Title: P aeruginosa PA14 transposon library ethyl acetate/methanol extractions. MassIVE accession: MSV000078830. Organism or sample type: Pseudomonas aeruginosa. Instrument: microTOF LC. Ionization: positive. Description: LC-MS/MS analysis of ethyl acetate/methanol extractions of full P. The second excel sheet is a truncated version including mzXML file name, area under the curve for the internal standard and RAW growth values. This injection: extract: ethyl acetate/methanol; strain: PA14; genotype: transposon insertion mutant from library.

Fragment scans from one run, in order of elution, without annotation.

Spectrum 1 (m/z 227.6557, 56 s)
70.065=100|72.079=15|84.044=32|85.040=38|86.097=32|87.096=12|98.063=11|113.106=30|116.071=22|120.954=15|
125.070=83|138.958=12|141.103=36|156.974=14|180.065=11|181.098=36|184.059=13|211.102=12

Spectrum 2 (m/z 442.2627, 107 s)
70.064=11|84.031=6|86.097=7|169.101=6|185.158=7|187.105=6|187.166=7|197.131=10|200.132=6|211.145=7|
213.094=14|215.141=21|227.098=7|230.111=100|231.116=17|244.132=14|245.111=6|308.347=7

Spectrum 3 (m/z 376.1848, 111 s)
84.048=15|86.102=22|125.069=39|136.074=16|153.102=28|155.080=20|159.093=24|166.056=22|181.062=17|183.073=23|
201.131=17|217.103=16|220.141=24|229.154=31|239.144=41|263.107=21|294.179=16|312.193=100

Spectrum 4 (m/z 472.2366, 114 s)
83.058=16|86.095=20|148.060=16|180.114=15|181.099=66|183.114=13|199.108=18|208.111=100|209.098=38|210.100=12|
215.143=19|227.106=38|229.115=38|244.169=15|291.112=12|355.163=13|359.150=14|454.233=44

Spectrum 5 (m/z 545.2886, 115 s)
101.071=11|195.076=18|199.108=14|210.090=11|212.109=15|213.094=11|215.140=100|216.095=27|227.064=12|230.113=68|
244.126=36|245.129=13|252.090=16|307.116=12|316.181=32|331.155=34|332.160=19|348.206=16

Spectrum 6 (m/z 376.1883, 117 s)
70.066=26|120.050=15|143.147=11|152.065=12|153.105=62|155.081=31|181.101=21|183.072=32|218.082=20|229.153=62|
233.124=32|239.140=38|267.136=14|279.136=26|294.181=33|312.189=100|313.176=12|333.187=17

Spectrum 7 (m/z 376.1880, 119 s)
116.072=14|125.073=16|136.077=26|147.045=12|153.098=32|154.105=12|155.078=34|163.094=17|181.129=14|220.148=18|
229.159=40|233.133=49|235.150=15|239.140=37|267.136=34|294.175=15|312.191=100|313.182=12

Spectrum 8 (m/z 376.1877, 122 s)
116.075=15|129.102=13|136.074=34|137.072=12|146.058=12|149.023=12|153.103=41|155.083=24|165.130=13|167.086=11|
181.094=32|183.081=23|229.155=51|233.125=20|239.145=21|267.137=15|294.178=15|312.199=100

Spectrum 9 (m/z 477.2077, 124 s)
110.074=14|113.070=12|151.060=19|157.097=19|159.086=14|168.064=25|169.068=18|214.129=15|215.142=29|217.120=12|
229.154=89|230.161=21|235.071=17|237.129=25|249.091=12|263.062=18|369.207=14|378.125=100

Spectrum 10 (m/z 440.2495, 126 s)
70.064=18|86.098=8|125.071=10|167.082=23|169.132=7|171.074=9|183.147=20|184.115=12|195.078=6|196.063=13|
211.141=19|212.101=100|213.094=13|229.155=40|239.135=7|309.141=6|310.131=11|327.170=13

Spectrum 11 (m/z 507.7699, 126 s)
126.054=23|181.094=36|182.099=15|183.150=35|208.109=24|209.098=14|217.119=100|229.158=15|237.112=16|246.114=18|
249.097=15|266.111=16|314.171=77|345.167=40|346.159=16|349.099=16|363.171=34|474.204=39

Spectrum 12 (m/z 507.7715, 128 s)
86.094=26|110.073=38|155.090=19|213.123=23|217.118=100|235.117=29|237.120=35|266.125=51|314.174=66|328.190=23|
345.163=40|346.162=16|363.178=31|431.254=24|446.217=26|473.225=23|474.204=54|491.239=20

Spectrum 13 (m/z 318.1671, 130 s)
70.066=13|84.081=17|102.093=11|120.083=8|125.072=16|130.072=8|135.090=6|147.111=16|153.099=17|181.099=8|
217.132=21|226.157=6|227.119=40|244.166=29|254.138=8|255.115=11|256.117=9|300.168=100

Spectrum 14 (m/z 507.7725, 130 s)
70.065=10|191.079=11|217.118=100|218.120=12|237.116=17|246.121=14|266.129=24|295.151=14|314.170=76|315.179=11|
328.182=12|328.688=12|345.165=15|346.158=13|363.178=29|473.221=11|474.210=35|491.232=14

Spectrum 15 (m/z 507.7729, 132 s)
110.072=29|155.092=14|191.081=16|217.118=100|218.121=17|237.115=22|246.126=20|266.124=35|300.145=15|314.173=64|
315.176=15|345.167=22|346.158=21|363.179=35|364.178=13|473.221=14|474.208=23|491.232=14

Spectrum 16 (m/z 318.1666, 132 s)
70.066=13|84.081=18|120.081=22|125.075=18|130.083=14|153.099=20|181.096=14|199.114=9|209.093=7|217.135=9|
218.142=8|226.155=7|227.119=66|228.123=21|244.164=36|255.112=17|300.170=100|301.169=13

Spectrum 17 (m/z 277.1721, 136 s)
70.064=69|72.079=23|84.042=42|86.096=40|100.076=17|115.091=14|126.057=15|130.046=38|147.075=33|165.136=12|
169.132=52|183.148=100|184.151=16|197.135=13|211.145=80|212.144=19|227.105=31|244.128=34

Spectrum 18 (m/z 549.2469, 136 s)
147.074=15|169.133=2|183.150=10|197.126=3|211.143=22|212.144=3|227.105=3|233.131=2|244.128=100|245.132=2|
266.125=2|310.217=5|343.200=3|407.265=2|440.255=2

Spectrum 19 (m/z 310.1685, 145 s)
70.068=16|84.083=15|85.068=11|102.093=7|104.059=7|120.082=11|129.098=14|130.087=29|147.112=18|148.114=7|
170.056=8|217.128=12|226.162=15|227.130=10|244.167=100|263.138=11|300.174=10|301.169=8

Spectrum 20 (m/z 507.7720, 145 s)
86.094=18|110.074=24|181.099=26|183.150=21|191.078=24|208.105=16|217.116=100|235.127=25|237.119=28|266.128=35|
267.127=18|300.148=16|314.175=75|345.172=29|346.158=20|363.173=23|474.213=39|491.244=17

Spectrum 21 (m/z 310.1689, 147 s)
70.066=22|84.082=14|104.052=28|116.068=8|120.083=44|121.083=24|130.086=15|147.112=47|153.098=14|158.065=7|
181.094=14|193.092=7|209.132=12|217.132=57|226.156=19|244.165=100|245.143=11|300.170=32

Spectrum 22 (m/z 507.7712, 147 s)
84.042=16|181.096=21|209.088=24|213.129=20|217.118=100|235.118=16|245.117=25|263.135=16|266.122=29|314.166=57|
315.167=19|345.171=16|346.149=21|363.185=36|473.227=26|474.205=36|475.214=18|491.242=19

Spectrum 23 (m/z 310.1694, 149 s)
70.066=38|84.081=25|104.052=26|120.082=48|129.101=32|130.089=36|147.113=57|153.102=7|209.132=12|211.083=8|
217.134=62|218.140=13|226.155=31|227.146=11|244.166=100|245.147=10|300.172=16|301.183=8

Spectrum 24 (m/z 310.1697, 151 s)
70.066=34|84.082=11|104.053=14|120.082=22|121.090=5|129.101=11|130.086=22|147.114=46|148.079=6|209.126=7|
217.133=68|218.138=5|226.158=10|227.144=5|244.166=100|245.160=13|255.114=6|300.168=13

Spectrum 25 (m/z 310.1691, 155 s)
70.065=20|84.080=8|85.086=8|104.056=17|120.080=40|125.071=19|129.102=28|130.092=27|147.114=49|159.061=8|
181.095=14|209.131=22|217.131=50|226.157=30|244.166=100|245.162=22|300.171=30|305.311=8

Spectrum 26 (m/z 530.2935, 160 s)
70.064=7|120.084=6|127.085=13|155.083=15|183.179=5|189.133=6|209.094=6|217.131=19|229.156=100|230.158=22|
245.129=14|284.131=11|286.176=12|351.163=6|383.233=7|384.229=11|393.208=5|399.228=6

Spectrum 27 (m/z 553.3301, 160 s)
70.062=5|126.050=5|185.122=6|186.130=5|200.142=14|201.126=10|211.142=16|212.110=8|229.152=80|230.154=7|
247.121=5|266.157=7|300.142=5|304.142=5|326.210=100|327.207=25|439.196=6|440.252=5

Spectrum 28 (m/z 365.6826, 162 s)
98.051=9|104.053=17|130.082=10|147.114=21|167.082=100|168.083=25|175.064=9|197.069=9|217.135=59|218.137=22|
226.153=13|239.747=14|241.131=9|244.167=65|245.169=19|263.139=8|265.128=8|281.139=9

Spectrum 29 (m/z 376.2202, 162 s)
68.046=7|86.094=9|96.079=8|103.061=7|120.080=46|136.089=9|183.150=7|188.074=8|195.079=10|229.153=100|
230.174=8|231.160=9|254.160=9|263.139=12|270.112=13|306.157=7|346.176=7|355.236=8

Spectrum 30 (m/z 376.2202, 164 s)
103.053=19|116.072=14|120.082=25|178.130=7|183.150=17|186.069=8|199.123=9|201.125=8|213.123=13|229.155=100|
230.157=23|234.916=8|240.132=8|263.138=43|286.119=8|310.181=8|314.160=8|328.072=9
